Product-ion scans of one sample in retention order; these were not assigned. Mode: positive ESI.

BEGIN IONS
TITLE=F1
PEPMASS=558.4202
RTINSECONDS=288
558.427 78
543.276 100
542.397 42
541.397 91
525.270 42
503.326 40
401.221 51
373.185 40
353.170 28
351.176 27
349.200 28
337.106 35
261.104 27
233.179 63
227.126 61
217.105 34
213.115 60
199.098 55
175.134 41
157.093 37
137.099 29
117.091 48
END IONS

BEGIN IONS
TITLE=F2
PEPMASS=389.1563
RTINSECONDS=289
389.157 100
387.236 14
387.087 13
356.225 14
353.231 22
346.200 15
345.177 14
339.216 13
317.193 12
309.191 12
219.092 13
217.175 13
214.125 14
189.130 20
177.111 15
173.118 13
173.097 12
171.113 13
127.078 22
125.097 13
123.083 13
123.041 14
END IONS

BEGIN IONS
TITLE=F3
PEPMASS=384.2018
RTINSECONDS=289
369.225 32
362.189 28
349.797 26
265.188 26
255.213 28
245.127 27
210.158 28
201.117 66
195.138 28
191.144 25
178.153 25
173.131 25
169.135 26
160.084 25
149.059 100
128.063 26
119.141 34
115.085 25
114.096 28
111.080 35
110.102 28
105.032 43
END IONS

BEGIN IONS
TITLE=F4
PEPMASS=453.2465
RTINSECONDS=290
453.247 100
451.318 9
451.267 10
446.229 8
435.158 7
419.295 9
367.249 7
350.080 7
327.156 7
305.098 7
297.222 7
265.175 8
233.077 12
193.171 7
187.154 8
184.102 7
184.078 7
155.141 7
140.076 7
137.092 7
133.085 7
125.103 8
END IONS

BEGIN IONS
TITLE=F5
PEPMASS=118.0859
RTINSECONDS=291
118.085 100
79.436 26
END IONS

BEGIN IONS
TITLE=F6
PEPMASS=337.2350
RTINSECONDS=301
337.237 100
335.186 12
321.202 8
321.164 8
307.766 9
295.046 9
290.170 8
251.189 9
246.074 10
229.189 10
194.153 9
194.112 9
193.091 8
191.107 8
179.076 10
165.113 9
163.073 8
157.089 15
151.064 8
143.084 8
124.113 8
121.099 9
END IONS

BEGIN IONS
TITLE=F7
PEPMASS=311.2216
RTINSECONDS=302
309.207 59
309.150 40
293.213 95
277.213 52
276.209 56
275.199 100
257.194 33
248.207 39
247.203 70
229.195 38
223.127 32
194.112 33
183.095 35
179.133 32
177.127 36
175.095 46
163.113 44
159.114 56
157.084 50
137.098 59
133.100 33
99.046 35
END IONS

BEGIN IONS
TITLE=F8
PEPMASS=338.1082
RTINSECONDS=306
338.110 100
336.219 14
336.169 13
321.171 11
319.208 12
316.659 10
311.064 12
303.194 15
282.101 11
281.126 11
275.205 12
251.107 12
242.161 13
199.036 13
187.111 13
153.193 12
138.049 11
136.054 12
125.098 12
113.137 12
105.033 12
84.091 12
END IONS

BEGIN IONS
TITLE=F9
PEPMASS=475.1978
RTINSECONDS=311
473.272 27
457.361 17
457.336 19
430.340 19
429.330 31
415.183 17
355.162 19
341.106 22
262.113 28
261.109 33
257.110 25
235.074 20
207.066 24
194.077 17
193.087 22
165.090 18
163.074 100
150.063 21
149.058 73
123.118 30
117.089 37
105.036 24
END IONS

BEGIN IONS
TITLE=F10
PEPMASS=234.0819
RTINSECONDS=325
234.082 100
230.148 45
220.115 52
219.189 52
212.128 59
211.937 55
210.006 39
205.126 56
191.179 38
189.118 47
177.080 45
163.188 28
159.117 49
147.121 53
145.119 37
133.912 6
111.110 32
97.099 48
96.061 58
END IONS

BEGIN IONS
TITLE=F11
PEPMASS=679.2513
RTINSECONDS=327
677.454 21
676.526 16
469.320 16
367.213 22
366.138 42
365.239 16
365.192 17
365.135 100
364.336 21
363.333 33
363.283 19
363.190 15
362.328 88
344.312 30
338.109 32
337.104 54
326.311 15
308.296 32
295.163 15
184.073 18
153.125 20
149.057 19
END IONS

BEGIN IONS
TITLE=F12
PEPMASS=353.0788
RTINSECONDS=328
353.079 100
351.252 20
316.225 20
304.143 25
279.227 19
274.089 20
253.134 20
251.126 25
241.144 20
239.160 20
239.111 22
235.165 20
217.090 21
172.113 24
165.126 23
149.098 22
139.112 21
125.098 25
121.101 22
116.069 25
107.084 23
97.065 22
END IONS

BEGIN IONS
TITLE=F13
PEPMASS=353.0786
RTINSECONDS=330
353.079 100
351.119 25
319.225 17
293.192 15
291.245 17
277.045 16
275.166 17
262.157 17
253.181 19
242.198 19
211.127 16
208.063 17
203.180 22
201.114 14
195.090 16
163.025 17
161.099 19
149.060 20
141.110 14
103.076 14
95.085 15
93.073 16
END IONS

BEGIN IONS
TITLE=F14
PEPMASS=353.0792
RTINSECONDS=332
353.079 100
351.215 38
351.120 16
351.077 18
341.166 27
321.227 17
289.264 14
221.198 14
215.022 17
207.095 18
189.128 17
175.067 17
165.087 15
149.126 14
149.063 19
133.090 20
121.069 18
109.099 19
105.037 16
103.076 15
99.083 14
83.875 18
END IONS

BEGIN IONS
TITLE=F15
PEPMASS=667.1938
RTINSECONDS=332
665.354 7
465.306 4
391.249 4
355.214 6
355.079 12
354.085 16
353.079 100
352.849 4
351.251 5
351.209 4
351.191 5
351.119 8
339.247 4
339.110 4
337.206 3
337.104 17
291.186 4
189.123 4
159.115 4
149.058 5
133.026 3
131.091 5
END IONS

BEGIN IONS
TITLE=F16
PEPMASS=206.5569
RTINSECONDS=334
204.051 22
203.109 5
203.078 8
200.776 7
199.005 4
197.011 28
196.118 24
195.050 24
194.109 18
189.087 9
179.003 17
165.108 39
160.997 26
150.994 24
137.096 9
125.070 16
111.110 5
106.037 33
105.033 100
100.996 21
93.069 9
76.916 15
END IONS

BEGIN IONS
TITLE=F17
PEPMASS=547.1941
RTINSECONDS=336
545.359 8
545.313 9
530.335 6
528.329 6
513.344 8
489.346 5
428.050 5
416.332 5
387.242 8
339.107 5
338.107 30
337.106 100
325.220 5
309.166 6
245.158 5
234.845 5
233.079 26
191.141 4
181.103 6
149.097 4
125.100 5
109.101 5
END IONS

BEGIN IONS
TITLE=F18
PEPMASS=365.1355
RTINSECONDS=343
365.138 100
363.252 15
363.224 9
355.185 9
329.269 11
311.251 8
291.268 8
285.069 9
271.121 9
267.170 10
265.147 12
240.070 10
231.128 9
207.246 11
197.117 8
195.123 9
180.078 10
175.098 10
163.152 9
151.090 9
149.051 8
135.120 11
END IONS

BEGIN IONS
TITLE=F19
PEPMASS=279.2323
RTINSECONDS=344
279.236 100
244.213 28
233.235 26
181.136 22
179.141 23
168.102 25
167.147 24
153.129 23
141.140 23
138.131 23
133.099 36
123.118 30
121.100 32
121.029 29
117.073 23
111.116 22
109.101 43
95.087 22
93.914 22
93.071 26
85.068 22
83.087 22
END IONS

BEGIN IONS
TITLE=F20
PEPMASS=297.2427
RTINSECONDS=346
297.246 73
295.229 86
281.237 39
280.237 51
279.233 100
277.016 36
263.194 56
257.246 38
237.111 41
233.231 36
196.167 38
187.073 37
171.100 37
155.106 35
153.092 36
139.075 46
135.116 35
131.091 43
111.126 38
109.099 57
91.059 36
83.088 53
END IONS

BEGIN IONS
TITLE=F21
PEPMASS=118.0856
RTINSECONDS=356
118.086 100
111.966 8
103.096 1
81.963 6
END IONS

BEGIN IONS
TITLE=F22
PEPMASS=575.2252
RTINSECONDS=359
573.438 4
557.331 4
372.236 5
367.138 6
366.140 21
365.136 100
337.107 12
332.984 4
313.170 4
302.111 4
298.130 4
293.208 5
261.108 6
234.084 5
233.079 17
227.129 5
157.125 4
123.116 6
120.977 4
111.070 4
96.090 4
83.090 5
END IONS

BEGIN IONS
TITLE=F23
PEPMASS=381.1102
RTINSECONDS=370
381.112 100
379.281 9
379.215 10
379.153 12
374.722 10
363.290 8
337.282 10
334.233 9
307.135 8
305.243 9
296.739 9
289.247 10
287.235 8
268.132 9
258.181 12
255.241 9
254.071 8
197.125 10
137.096 8
136.903 8
105.033 11
99.079 9
END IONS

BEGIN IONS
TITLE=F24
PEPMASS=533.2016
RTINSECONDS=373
531.367 6
523.891 6
522.152 9
521.137 20
503.136 36
499.343 7
400.113 11
399.115 15
382.104 6
373.229 7
365.135 8
363.233 7
363.128 10
362.129 100
301.115 7
227.122 8
209.062 9
177.112 8
163.076 34
149.059 16
107.084 7
105.033 27
END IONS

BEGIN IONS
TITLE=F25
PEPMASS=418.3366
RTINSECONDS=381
418.338 10
402.310 18
401.306 54
345.227 12
327.216 27
300.211 9
299.215 30
272.146 15
271.141 100
243.142 17
225.125 6
216.069 7
215.067 54
197.125 5
197.052 6
188.069 7
187.066 73
169.051 62
160.067 8
159.064 55
141.050 45
123.035 11
END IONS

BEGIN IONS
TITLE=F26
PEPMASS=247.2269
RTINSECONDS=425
247.225 79
232.112 30
230.222 21
230.147 12
229.218 100
215.030 16
205.009 9
196.010 22
164.088 20
150.855 20
139.112 16
134.092 5
131.102 24
103.077 20
95.045 18
89.059 33
END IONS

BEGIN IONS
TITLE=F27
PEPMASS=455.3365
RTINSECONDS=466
455.336 100
453.334 11
453.288 8
439.381 7
437.344 17
436.402 9
435.343 10
419.351 10
365.304 7
342.283 8
253.124 12
249.145 9
240.148 7
217.154 9
155.175 7
155.103 8
151.114 8
137.096 7
133.100 8
111.047 8
109.101 7
99.081 8
END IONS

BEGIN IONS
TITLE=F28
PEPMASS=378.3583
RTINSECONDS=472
363.313 40
362.332 32
361.328 95
358.200 52
357.194 47
339.189 39
338.103 25
311.204 24
273.171 26
212.244 23
197.080 25
195.125 41
189.003 26
170.996 39
159.120 22
152.096 34
151.096 100
134.087 26
133.082 34
125.136 23
125.100 32
89.058 29
END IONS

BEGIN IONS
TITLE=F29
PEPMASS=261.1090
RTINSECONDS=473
261.110 100
245.134 11
243.232 10
243.126 3
234.139 4
231.957 8
207.143 11
202.124 7
189.848 6
189.145 4
183.162 9
183.137 9
169.126 11
166.100 7
163.152 14
159.072 8
156.998 5
151.101 12
114.064 11
113.149 4
80.944 3
END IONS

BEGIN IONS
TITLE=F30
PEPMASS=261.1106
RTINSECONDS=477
261.111 100
259.067 4
254.242 12
244.170 10
242.152 12
227.163 11
225.115 11
209.160 15
205.964 11
202.136 16
188.842 14
170.139 9
169.122 12
127.114 12
END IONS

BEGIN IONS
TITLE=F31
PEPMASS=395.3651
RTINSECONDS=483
395.368 100
393.351 52
393.285 33
378.319 22
377.334 26
345.309 29
321.310 23
311.268 33
255.212 23
241.196 34
217.192 24
209.119 27
199.151 24
195.126 75
173.168 25
161.134 23
161.056 24
157.102 26
145.099 64
133.102 50
109.102 28
107.084 21
END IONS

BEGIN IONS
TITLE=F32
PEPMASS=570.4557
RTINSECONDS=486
570.456 100
568.481 74
562.404 23
554.427 35
553.434 51
552.463 26
551.454 31
537.438 26
489.964 26
444.279 24
439.348 23
399.317 29
366.282 24
357.346 24
319.752 24
253.192 33
217.104 60
186.125 23
162.929 28
133.086 61
107.088 25
89.060 37
END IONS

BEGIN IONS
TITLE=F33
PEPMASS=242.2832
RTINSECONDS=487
242.282 100
223.204 9
186.103 19
183.173 21
162.133 4
125.129 15
103.021 6
99.097 19
96.965 17
END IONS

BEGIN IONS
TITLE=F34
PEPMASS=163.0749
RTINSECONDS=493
163.078 100
146.057 36
145.076 45
110.070 57
107.059 42
106.037 42
105.034 82
END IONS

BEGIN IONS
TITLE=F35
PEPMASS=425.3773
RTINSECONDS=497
425.374 100
423.317 30
409.336 23
407.366 56
385.187 23
271.245 27
259.240 23
245.943 25
245.224 32
237.102 22
217.195 30
207.180 28
205.193 42
203.013 24
191.177 46
180.990 65
142.094 34
133.099 28
125.098 23
121.098 24
111.120 24
105.067 35
END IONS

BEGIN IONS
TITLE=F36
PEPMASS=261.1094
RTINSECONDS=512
261.110 100
259.242 5
259.104 8
243.192 7
227.162 7
220.896 11
207.177 8
205.051 5
204.122 9
99.077 7
END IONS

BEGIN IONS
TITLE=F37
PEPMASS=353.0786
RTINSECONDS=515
353.078 56
351.267 23
351.210 100
351.135 27
350.188 20
333.224 27
332.299 25
327.332 25
317.201 21
310.710 26
300.018 42
295.258 21
291.187 20
277.141 21
275.149 21
247.135 23
235.135 25
226.950 28
218.975 19
211.151 20
149.092 20
147.118 28
END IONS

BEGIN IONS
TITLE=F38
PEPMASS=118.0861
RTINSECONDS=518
118.086 100
81.064 19
END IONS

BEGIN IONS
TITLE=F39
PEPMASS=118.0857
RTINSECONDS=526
118.084 100
105.110 13
END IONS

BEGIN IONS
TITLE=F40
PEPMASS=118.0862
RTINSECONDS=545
118.128 46
118.087 100
END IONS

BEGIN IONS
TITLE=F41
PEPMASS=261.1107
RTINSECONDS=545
261.112 100
259.172 5
258.932 3
257.884 4
245.245 5
241.842 5
234.124 6
225.154 6
224.036 3
220.864 4
216.183 4
184.097 5
173.097 3
167.073 2
165.120 4
138.050 4
126.029 6
121.086 6
END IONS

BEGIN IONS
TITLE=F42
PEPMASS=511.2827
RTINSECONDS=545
511.281 23
509.583 6
509.382 6
508.584 7
491.476 6
404.797 7
365.139 12
337.108 6
295.214 8
283.178 8
279.200 6
259.166 6
211.130 6
197.072 7
194.114 7
189.115 6
173.079 7
160.955 8
144.932 6
142.938 100
86.998 6
81.895 6
END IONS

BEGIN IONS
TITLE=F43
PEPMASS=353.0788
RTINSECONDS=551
353.080 47
351.214 100
351.131 13
334.303 18
325.027 15
311.148 17
309.201 11
307.951 12
292.185 14
288.355 13
271.167 15
269.109 14
254.071 12
235.129 13
226.950 13
224.817 14
219.063 13
175.957 15
152.103 13
149.061 15
147.116 19
125.027 18
END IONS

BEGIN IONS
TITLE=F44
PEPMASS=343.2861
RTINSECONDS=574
341.395 14
341.357 26
341.301 9
321.993 11
309.267 13
307.382 8
298.324 10
296.322 10
282.265 15
275.182 7
219.238 14
208.048 11
205.159 14
164.145 31
163.138 100
157.051 14
132.156 12
127.028 8
109.107 13
106.076 12
105.073 29
98.134 9
END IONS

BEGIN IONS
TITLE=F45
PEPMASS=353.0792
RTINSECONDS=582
353.076 83
351.212 100
334.308 31
332.980 30
288.085 28
271.207 24
239.157 26
238.104 26
234.099 24
233.079 24
231.201 24
226.953 31
225.921 23
223.154 23
223.090 27
216.926 25
193.082 31
192.109 24
190.023 27
175.161 24
175.133 30
158.982 23
END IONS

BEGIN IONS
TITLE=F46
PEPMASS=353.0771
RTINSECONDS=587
353.078 37
351.213 100
337.204 9
335.290 11
335.217 12
334.821 10
333.205 16
325.129 16
295.141 13
286.981 13
280.186 11
271.147 11
254.133 12
246.051 14
236.107 10
226.953 22
218.924 10
216.921 11
173.112 9
158.961 13
143.057 12
120.088 10
END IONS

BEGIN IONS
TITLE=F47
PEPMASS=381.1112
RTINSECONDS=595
379.220 63
379.153 59
367.188 68
364.318 66
364.174 99
363.317 79
347.678 97
333.199 74
323.155 85
310.910 68
298.976 87
266.916 93
264.092 74
243.948 99
243.136 71
242.926 100
226.959 99
193.998 79
189.107 90
174.017 87
168.115 100
120.087 78
END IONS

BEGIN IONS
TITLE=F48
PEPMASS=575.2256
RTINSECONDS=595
573.518 16
529.002 17
525.337 18
523.284 19
504.088 16
458.298 17
415.928 20
366.137 23
365.134 95
338.110 26
337.104 100
293.199 18
261.111 46
258.114 15
194.067 15
190.018 15
174.972 15
170.041 16
158.966 21
124.086 15
118.093 16
108.014 15
END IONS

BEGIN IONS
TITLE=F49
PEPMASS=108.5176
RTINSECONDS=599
107.016 26
106.013 17
102.953 12
99.020 7
98.014 79
97.010 21
96.028 7
96.006 22
95.975 14
95.020 26
90.948 24
87.057 4
87.003 100
86.000 7
77.999 27
END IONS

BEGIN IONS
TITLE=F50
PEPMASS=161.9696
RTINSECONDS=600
161.968 100
157.971 37
144.015 33
143.995 86
143.960 44
140.992 36
133.979 28
132.972 26
131.048 37
125.986 43
119.006 30
117.959 33
116.992 29
116.969 52
115.983 34
115.962 73
114.956 44
113.964 54
112.936 29
105.033 33
97.988 35
84.961 47
END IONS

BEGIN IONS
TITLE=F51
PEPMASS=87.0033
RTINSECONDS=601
87.087 8
87.065 7
87.029 23
87.004 100
86.909 19
86.007 23
END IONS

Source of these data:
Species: Homo sapiens
Mass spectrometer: maXis
Preparation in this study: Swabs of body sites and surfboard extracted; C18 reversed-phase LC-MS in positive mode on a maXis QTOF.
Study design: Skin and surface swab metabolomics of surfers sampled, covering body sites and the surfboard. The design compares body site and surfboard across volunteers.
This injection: method: C18 reversed phase, positive mode, maXis; material: skin swab: Chest
Title: Surferbiome Ireland
Tags: surfer, american gut
